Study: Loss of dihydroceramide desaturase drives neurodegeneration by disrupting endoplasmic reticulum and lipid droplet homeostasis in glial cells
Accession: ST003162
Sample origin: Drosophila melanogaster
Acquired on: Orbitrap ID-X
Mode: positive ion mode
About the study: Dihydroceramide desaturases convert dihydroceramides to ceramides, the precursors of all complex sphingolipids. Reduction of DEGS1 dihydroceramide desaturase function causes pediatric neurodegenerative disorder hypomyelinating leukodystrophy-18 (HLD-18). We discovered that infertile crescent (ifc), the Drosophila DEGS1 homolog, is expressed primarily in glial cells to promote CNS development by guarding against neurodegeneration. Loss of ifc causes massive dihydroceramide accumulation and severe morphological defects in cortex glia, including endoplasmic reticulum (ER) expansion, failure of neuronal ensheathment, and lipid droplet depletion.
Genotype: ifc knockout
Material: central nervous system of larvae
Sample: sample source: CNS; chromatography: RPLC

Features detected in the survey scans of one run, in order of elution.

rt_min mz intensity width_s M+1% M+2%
6.67 808.757 7.4e4 106 - -
6.67 984.720 6.2e4 9 - -
6.67 969.848 5.1e4 9 - -
6.67 1138.702 4.5e4 6 - -
6.67 1166.699 4.1e4 7 - -
6.67 1006.702 4.0e4 9 - -
6.67 1160.684 3.6e4 8 - -
6.67 1182.666 3.4e4 7 - -
6.67 567.364 3.3e4 8 60 -
6.67 1276.718 3.2e4 6 - -
6.67 1123.830 3.0e4 7 - -
6.69 203.086 8.2e4 13 - -
6.69 381.300 8.1e4 7 33 -
6.72 632.473 1.4e5 7 41 11
6.72 225.207 1.1e5 11 - -
6.72 476.358 6.4e4 5 28 -
6.72 441.321 5.3e4 6 21 -
6.72 546.437 5.1e4 6 39 -
6.76 450.379 4.2e4 3 26 -
6.77 448.363 3.3e4 6 23 -
6.78 634.408 3.4e4 8 - -
6.84 616.478 5.6e4 4 30 -
6.84 589.450 5.2e4 5 16 -
6.86 588.447 1.3e5 5 - -
6.86 210.134 1.1e5 4 10 -
6.86 431.384 3.8e4 4 28 -
6.91 639.312 1.2e5 6 - -
6.91 685.372 5.7e4 6 - -
6.91 657.341 4.2e4 5 - -
6.92 680.348 1.8e5 6 - -
6.95 659.287 7.8e4 6 46 -
6.95 1318.661 5.0e4 4 47 -
6.95 861.507 3.6e4 6 - -
6.95 1290.629 3.6e4 4 73 -
6.95 663.454 3.0e4 7 - -
6.95 752.441 6.5e4 6 48 -
6.96 674.463 1.8e5 5 45 14
6.96 695.358 6.4e4 6 36 53
6.97 544.421 1.2e5 5 31 -
6.97 203.086 9.9e4 4 - -
